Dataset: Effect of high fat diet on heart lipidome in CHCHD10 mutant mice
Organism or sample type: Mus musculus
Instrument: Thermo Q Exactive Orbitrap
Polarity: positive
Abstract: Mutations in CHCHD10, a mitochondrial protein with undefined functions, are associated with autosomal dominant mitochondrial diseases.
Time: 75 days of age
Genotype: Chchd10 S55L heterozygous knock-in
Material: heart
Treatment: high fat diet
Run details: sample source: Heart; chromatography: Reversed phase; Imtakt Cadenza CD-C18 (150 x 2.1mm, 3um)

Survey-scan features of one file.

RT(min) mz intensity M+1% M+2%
21.56 694.633 4.4e5 - -
21.56 263.237 4.3e5 - -
21.56 602.521 3.8e5 - -
21.56 742.618 3.7e5 - -
21.58 579.535 1.7e6 40 -
21.58 578.659 1.2e6 36 -
21.58 561.524 1.0e6 38 -
21.58 828.684 9.9e5 - -
21.58 622.576 8.3e5 41 -
21.58 1052.788 7.2e5 77 -
21.58 861.675 4.6e5 - -
21.58 701.541 3.5e5 - -
21.60 758.604 5.1e6 48 -
21.60 752.639 9.9e5 60 -
21.60 596.561 3.8e5 54 -
21.62 732.589 4.5e6 47 11
21.62 707.702 2.2e6 43 13
21.62 714.603 1.0e6 54 -
21.62 866.658 5.6e5 53 33
21.62 786.680 3.0e5 - -
21.62 727.556 2.8e5 - -
21.62 916.677 2.8e5 - -
21.62 262.252 2.8e5 - -
21.64 841.715 3.4e6 54 14
21.64 658.553 3.1e6 40 14
21.64 721.717 2.3e6 58 14
21.64 754.571 1.0e6 49 -
21.64 584.576 7.0e5 50 -
21.64 693.686 6.9e5 51 -
21.64 862.679 3.8e5 - -
21.64 901.666 2.8e5 - -
21.66 894.693 4.4e6 57 -
21.66 664.632 1.6e6 49 -
21.66 678.650 1.3e6 35 -
21.66 830.707 1.2e6 50 -
21.66 804.703 1.2e6 30 -
21.66 874.653 8.9e5 59 -
21.66 840.643 5.1e5 71 -
21.66 863.696 3.9e5 68 -
21.66 825.679 3.8e5 61 -
21.66 719.558 3.3e5 - -
21.68 798.681 2.8e6 54 18
21.68 693.542 1.9e6 42 -
21.68 780.669 7.7e5 70 -
21.68 709.515 7.2e5 57 -
21.68 1026.773 6.8e5 76 -
21.68 779.658 5.9e5 - -
21.68 896.639 5.1e5 52 -
21.68 774.634 4.1e5 72 -
21.68 930.776 3.2e5 61 -
21.68 1031.727 2.7e5 - -
21.69 853.654 4.3e6 52 19
21.69 768.627 5.9e5 65 -
21.71 838.182 1.5e6 - -
21.71 905.669 8.4e5 47 -
21.71 914.616 4.5e5 59 -
21.71 876.649 3.9e5 73 -
21.73 922.659 2.2e6 52 16
21.73 647.559 1.9e6 - -
21.73 760.620 1.8e6 48 14
21.73 784.620 8.5e5 62 -
21.73 1024.764 5.4e5 53 -
21.73 363.289 4.0e5 - -
21.73 938.632 3.6e5 - -
21.75 685.516 1.9e6 - -
21.75 745.596 5.9e5 - -
21.75 892.675 5.1e5 83 -
21.75 467.373 5.0e5 - -
21.75 895.639 4.0e5 - -
21.77 670.576 4.4e6 48 -
21.77 385.273 2.2e6 25 -
21.77 740.640 2.1e6 52 13
21.77 651.532 8.8e5 44 -
21.77 605.583 2.9e5 - -
21.79 626.572 2.7e6 39 9
21.79 652.587 2.2e6 50 10
21.79 675.532 1.4e6 53 -
21.79 691.505 5.8e5 53 -
21.79 605.513 3.9e5 - -
21.79 647.501 3.8e5 41 -
21.79 353.305 2.9e5 - -
21.79 1007.637 2.9e5 - -
21.81 766.655 3.8e6 53 17
21.81 850.673 2.3e6 57 -
21.81 828.691 1.5e6 54 -
21.81 631.527 1.5e6 - -
21.81 646.577 1.3e6 30 -
21.81 657.543 9.9e5 - -
21.81 389.305 9.1e5 33 -
21.81 591.534 5.9e5 44 -
21.81 493.389 4.4e5 - -
21.81 673.517 2.8e5 - -
21.83 666.639 3.3e6 45 12
21.83 792.671 3.0e6 55 -
21.83 688.621 1.2e6 41 -
21.83 810.682 1.0e6 53 -
21.83 771.611 8.9e5 57 -
21.83 797.626 7.4e5 56 -
21.83 906.730 3.7e5 54 -
21.85 580.639 1.9e6 39 10
21.85 784.665 7.0e5 50 -
21.85 786.635 3.2e5 - -
21.87 596.598 2.1e6 41 8
21.87 618.578 4.5e5 58 -
21.89 640.623 2.5e6 45 -
21.89 716.618 2.3e6 51 16
21.89 802.632 1.1e6 55 17
21.89 852.647 1.1e6 - -
21.89 721.574 1.0e6 51 14
21.89 714.604 8.5e5 38 -
21.89 737.547 3.4e5 35 -
21.89 773.654 3.3e5 52 -
21.89 824.614 3.3e5 54 -
21.91 695.558 5.7e6 48 13
21.91 711.532 1.3e6 38 15
21.91 662.605 6.8e5 47 -
21.91 660.629 6.6e5 53 -
21.91 678.602 4.2e5 51 -
21.91 674.578 4.1e5 - -
21.91 682.611 3.6e5 - -
21.91 719.560 2.9e5 70 -
21.93 655.566 5.7e6 45 13
21.93 630.579 5.6e6 27 -
21.93 672.592 5.0e6 42 -
21.93 677.547 3.7e6 45 -
21.93 637.556 8.8e5 - -
21.93 693.520 7.3e5 40 -
21.93 709.717 5.9e5 49 -
21.93 832.676 4.7e5 66 -
21.93 782.632 3.5e5 53 -
21.93 652.632 3.5e5 39 -
21.93 902.743 3.0e5 64 -
21.95 653.548 2.4e6 32 -
21.95 648.592 2.2e6 43 10
21.95 808.649 7.2e5 - -
21.95 858.692 6.7e5 52 25
21.95 628.552 5.8e5 - -
21.99 818.718 2.1e6 30 -
21.99 794.686 2.0e6 51 14
21.99 721.717 8.2e5 51 -
21.99 678.650 6.9e5 48 -
21.99 850.652 6.6e5 56 -
21.99 736.735 5.8e5 - -
21.99 828.647 4.4e5 - -
21.99 632.633 3.3e5 44 -
22.01 829.715 5.4e6 35 -
22.01 680.702 4.8e6 51 11
22.01 666.685 1.2e6 44 -
22.01 654.567 1.2e6 - -
22.01 851.697 8.3e5 45 22
22.01 387.289 6.8e5 - -
22.01 652.673 6.5e5 50 -
22.01 651.650 6.2e5 - -
22.01 598.591 3.2e5 57 -
22.03 830.699 2.2e6 66 28
22.03 856.714 6.2e5 64 -
22.03 361.273 5.4e5 27 -
22.05 601.518 4.5e5 47 -
22.07 680.582 4.8e6 45 10
22.07 685.538 5.2e5 50 -
22.07 692.654 3.3e5 - -
22.09 906.258 4.3e6 92 86
22.09 706.597 3.4e6 52 15
22.09 1033.743 1.1e6 58 25
22.09 550.555 5.5e5 37 -
22.09 711.554 3.9e5 56 -
22.11 367.320 4.0e6 25 -
22.11 804.683 3.2e6 49 -
22.11 687.532 2.2e6 40 13
22.11 1028.788 1.7e6 74 35
22.11 649.575 1.6e6 41 13
22.11 774.355 6.2e5 39 -
22.11 1059.758 4.7e5 72 42
22.11 575.503 4.3e5 42 -
22.11 756.536 3.8e5 55 -
22.11 880.713 3.7e5 50 -
22.11 885.712 3.0e5 - -
22.11 708.649 2.9e5 - -
22.11 1142.820 2.8e5 72 -
22.13 661.516 6.1e6 40 12
22.13 623.561 4.3e6 42 11
22.13 577.518 1.7e6 - -
22.13 753.427 1.5e6 45 -
22.13 635.500 1.5e6 41 -
22.13 730.519 1.0e6 51 -
22.13 597.544 7.6e5 38 -
22.13 704.505 4.7e5 46 -
22.13 732.614 4.3e5 29 -
22.13 683.636 4.2e5 - -
22.13 713.529 3.8e5 - -
22.13 703.500 3.3e5 - -
22.15 313.273 5.2e6 20 -
22.15 674.606 2.5e6 42 -
22.15 679.563 1.2e6 - -
22.15 911.729 3.6e5 68 -
22.15 696.649 2.8e5 - -
22.17 657.580 3.9e6 56 14
22.17 1054.804 1.1e6 70 31
22.19 603.532 3.9e6 42 -
22.19 749.748 2.9e6 63 13
22.19 686.584 2.1e6 51 -
22.19 537.523 1.9e6 38 -
22.19 589.555 1.8e6 44 -
22.19 692.664 1.6e6 42 -
22.19 706.680 1.3e6 41 14
22.19 697.573 1.3e6 47 -
22.19 555.534 1.2e6 38 -
22.19 598.576 9.6e5 44 -
22.19 682.634 7.6e5 - -
22.19 578.521 6.4e5 - -
22.19 684.649 4.1e5 - -
22.19 610.611 3.4e5 - -
22.19 482.405 3.0e5 - -
22.21 692.618 5.9e6 51 13
22.21 846.693 4.8e6 55 17
22.21 735.732 1.9e6 62 -
22.21 654.638 1.2e6 57 -
22.21 612.607 8.4e5 61 -
22.21 894.694 6.7e5 61 -
22.21 365.305 5.9e5 - -
22.21 787.639 3.5e5 - -
22.21 868.674 2.7e5 - -
22.23 872.709 3.7e6 57 20
22.23 754.654 6.8e5 64 -
22.23 922.724 4.4e5 51 -
22.25 723.732 4.1e6 54 13
22.25 709.717 3.0e6 51 15
22.25 660.568 2.6e6 45 -
22.25 666.647 1.6e6 48 -
22.25 680.665 1.3e6 39 -
22.25 586.592 1.3e6 45 -
22.25 695.699 1.0e6 51 -
22.25 780.669 9.3e5 50 -
22.25 580.602 9.1e5 42 -
22.25 760.620 8.1e5 41 -
22.25 806.686 7.7e5 56 -
22.25 264.268 5.3e5 - -
22.25 685.653 3.0e5 - -
22.27 369.336 5.1e5 - -
22.27 809.698 3.5e5 - -
22.27 826.709 3.2e5 - -
22.29 843.730 2.8e6 58 18
22.29 907.778 5.0e5 - -
22.29 767.631 3.0e5 62 -
22.29 1006.782 3.0e5 69 -
22.31 824.654 2.7e6 68 20
22.31 694.597 8.1e5 52 -
22.31 624.592 7.6e5 48 -
22.31 755.589 3.4e5 59 -
22.31 899.728 3.4e5 - -
22.31 865.711 3.0e5 49 -
22.31 846.635 2.8e5 69 -
22.33 720.613 6.2e5 44 -
22.35 749.547 3.7e6 65 20
22.35 765.522 8.5e5 59 20
22.35 785.622 2.8e5 - -
22.37 980.277 1.9e6 97 89
22.37 771.602 1.1e6 55 -
22.37 786.638 1.0e6 - -
22.39 794.686 1.8e6 57 17
22.39 768.670 1.6e6 51 15
22.39 645.488 5.5e5 48 -
22.39 898.723 5.5e5 - -
22.39 1036.766 4.9e5 51 -
22.39 535.378 4.2e5 - -
22.39 626.589 4.0e5 42 95
22.39 820.700 3.8e5 - -
22.39 1035.760 3.6e5 - -
22.41 680.618 1.3e6 47 -
22.41 792.552 1.3e6 48 -
22.41 904.758 1.3e6 64 -
22.41 906.773 8.3e5 - -
22.41 932.788 7.3e5 - -
22.41 577.425 3.9e5 55 -
22.41 467.315 3.5e5 - -
22.41 1008.797 3.5e5 - -
22.41 982.783 2.8e5 - -
22.43 597.487 5.2e6 42 -
22.43 651.647 2.6e6 25 -
22.43 654.602 2.0e6 47 -
22.43 830.661 1.7e6 53 11
22.43 930.774 1.1e6 47 -
22.43 812.696 9.9e5 - -
22.43 676.658 6.6e5 - -
22.43 1004.788 6.4e5 68 -
22.43 1014.785 5.9e5 56 -
22.43 879.742 5.4e5 - -
22.43 619.566 5.3e5 - -
22.43 385.273 5.0e5 - -
22.43 698.607 5.0e5 - -
22.43 878.743 4.2e5 - -
22.43 759.634 3.7e5 - -
22.43 764.521 3.4e5 - -
22.43 509.362 3.1e5 - -
22.43 886.724 3.0e5 67 -
22.43 677.000 3.0e5 - -
22.43 593.549 2.8e5 - -
22.45 662.643 3.0e6 51 11
22.45 644.633 2.2e6 40 12
22.45 674.607 1.6e6 52 -
22.45 389.304 8.5e5 - -
22.45 1061.773 3.8e5 105 -
22.45 620.573 3.4e5 - -
22.45 660.952 3.2e5 - -
22.47 624.628 6.1e6 47 11
22.47 819.624 5.4e6 56 21
22.47 797.643 4.9e6 - -
22.47 1056.819 3.4e6 72 -
22.47 835.599 2.6e6 53 28
22.47 841.680 2.3e6 71 13
22.47 662.946 7.4e5 - -
22.47 860.705 5.6e5 59 -
22.47 744.647 4.9e5 - -
22.47 788.894 4.4e5 - -
22.47 1039.792 3.8e5 87 -
22.47 515.424 3.1e5 - -
22.49 613.570 3.2e6 - -
22.49 658.610 2.6e6 24 -
22.49 1170.851 2.1e6 83 37
22.49 726.638 1.6e6 56 -
22.49 627.535 1.6e6 - -
22.49 796.631 1.3e6 - -
22.49 758.567 1.0e6 - -
22.49 718.634 1.0e6 62 -
22.49 856.716 5.7e5 65 -
22.49 706.633 5.2e5 - -
22.49 769.556 4.8e5 - -
22.49 840.726 4.6e5 - -
22.49 794.565 4.6e5 - -
22.49 917.710 4.3e5 - -
22.49 870.695 4.1e5 77 -
22.49 840.683 2.9e5 - -
22.49 614.483 2.8e5 - -
22.51 608.669 4.0e6 44 11
22.51 737.748 3.3e6 44 13
22.51 723.732 3.1e6 62 16
22.51 680.664 1.6e6 45 -
22.51 1030.803 1.5e6 74 36
22.51 600.606 9.0e5 61 -
22.51 1153.825 5.9e5 72 -
22.51 282.279 4.0e5 - -
22.51 734.569 3.9e5 - -
22.51 1016.803 3.7e5 - -
22.51 570.457 3.7e5 - -
22.51 732.613 3.1e5 - -
22.53 694.681 1.0e6 - -
22.53 673.517 5.5e5 65 -
22.53 853.727 4.1e5 - -
22.53 661.951 3.8e5 - -
22.53 264.268 3.2e5 - -
22.53 823.714 3.1e5 - -
22.53 537.536 2.9e5 - -
22.54 647.459 5.7e6 45 11
22.54 649.516 4.9e6 - -
22.54 659.595 4.1e6 47 -
22.54 700.623 3.3e6 55 -
22.54 676.622 2.1e6 47 -
22.54 1058.816 1.8e6 61 24
22.54 858.718 8.4e5 70 -
22.54 651.526 7.8e5 - -
22.54 1075.841 7.0e5 - -
22.54 916.706 5.3e5 - -
22.54 572.524 4.1e5 - -
22.54 783.572 3.6e5 - -
22.54 411.398 3.5e5 - -
22.54 1082.835 3.4e5 66 -
22.54 731.603 3.2e5 - -
22.54 526.430 2.8e5 - -
22.56 656.581 2.4e6 - -
22.56 547.472 1.9e6 36 -
22.56 734.629 1.5e6 61 -
22.56 832.706 1.2e6 - -
22.56 813.686 8.9e5 - -
22.56 1006.782 7.5e5 64 -
22.56 781.613 5.4e5 55 -
22.56 720.686 4.5e5 - -
22.56 882.717 4.5e5 - -
22.56 869.721 4.0e5 - -
22.56 637.557 3.1e5 - -
22.58 1054.294 7.9e5 - -
22.58 933.793 5.1e5 - -
22.58 744.553 4.1e5 49 -
22.60 833.471 3.3e6 44 -
22.60 851.481 1.3e6 52 -
22.60 1169.739 1.2e6 79 -
22.60 1056.295 9.5e5 52 -
22.60 1055.294 8.9e5 - -
22.60 1187.751 6.8e5 56 -
22.60 880.755 3.6e5 - -
22.62 337.273 3.8e6 23 -
22.62 787.666 1.3e6 - -
22.62 600.546 1.0e6 - -
22.62 930.724 3.2e5 - -
22.64 617.512 3.1e6 44 16
22.64 850.498 2.1e6 - -
22.64 781.457 2.0e6 34 -
22.64 367.320 8.1e5 - -
22.64 754.650 7.3e5 50 -
22.64 728.651 5.3e5 - -
22.64 874.785 4.3e5 - -
